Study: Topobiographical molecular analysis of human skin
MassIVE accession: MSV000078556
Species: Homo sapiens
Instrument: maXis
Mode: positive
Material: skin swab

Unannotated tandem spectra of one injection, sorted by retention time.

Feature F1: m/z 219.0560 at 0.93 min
-----
96.032	6%
112.992	7%
115.007	11%
134.058	6%
154.075	100%
173.052	7%
189.040	7%
191.059	14%
209.067	7%
217.109	6%
-----

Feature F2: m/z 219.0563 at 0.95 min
-----
114.043	7%
115.005	16%
125.053	6%
133.016	14%
134.063	13%
154.074	100%
155.080	6%
173.044	10%
191.057	13%
219.054	10%
-----

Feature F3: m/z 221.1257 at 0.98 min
-----
87.027	4%
112.990	7%
114.044	5%
115.006	12%
154.075	100%
155.074	6%
171.028	6%
173.049	5%
191.060	10%
219.053	20%
-----

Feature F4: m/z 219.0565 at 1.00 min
-----
109.105	6%
114.044	8%
154.076	100%
163.079	8%
171.033	8%
176.940	7%
189.041	16%
191.057	8%
209.067	12%
219.053	11%
-----

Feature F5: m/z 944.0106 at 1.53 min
-----
645.819	100%
661.132	65%
737.425	68%
748.921	65%
824.498	65%
882.296	61%
-----

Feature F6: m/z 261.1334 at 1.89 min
-----
98.060	5%
139.039	6%
143.110	5%
143.994	10%
188.890	5%
197.003	5%
219.954	5%
261.131	100%
-----

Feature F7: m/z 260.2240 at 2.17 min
-----
120.993	7%
144.001	6%
156.005	7%
162.007	6%
167.990	6%
201.014	6%
221.203	6%
244.923	6%
258.243	6%
260.223	100%
-----

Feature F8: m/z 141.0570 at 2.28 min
-----
100.962	5%
108.959	6%
112.089	3%
112.978	5%
113.974	5%
118.966	5%
126.034	19%
141.055	100%
-----

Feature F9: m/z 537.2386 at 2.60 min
-----
107.968	5%
280.902	5%
359.067	5%
372.094	5%
471.820	6%
519.007	6%
537.233	100%
-----

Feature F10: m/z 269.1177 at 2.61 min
-----
109.096	8%
126.993	8%
139.051	7%
145.018	15%
173.045	7%
176.784	8%
189.045	9%
203.074	9%
247.101	8%
269.115	100%
-----

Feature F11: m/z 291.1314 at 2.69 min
-----
132.976	6%
137.047	7%
157.084	10%
183.083	8%
217.077	7%
233.073	15%
252.129	8%
283.186	7%
284.130	7%
291.129	100%
-----

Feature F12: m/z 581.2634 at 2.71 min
-----
184.025	6%
335.106	5%
367.247	5%
542.070	6%
579.263	4%
581.258	100%
-----
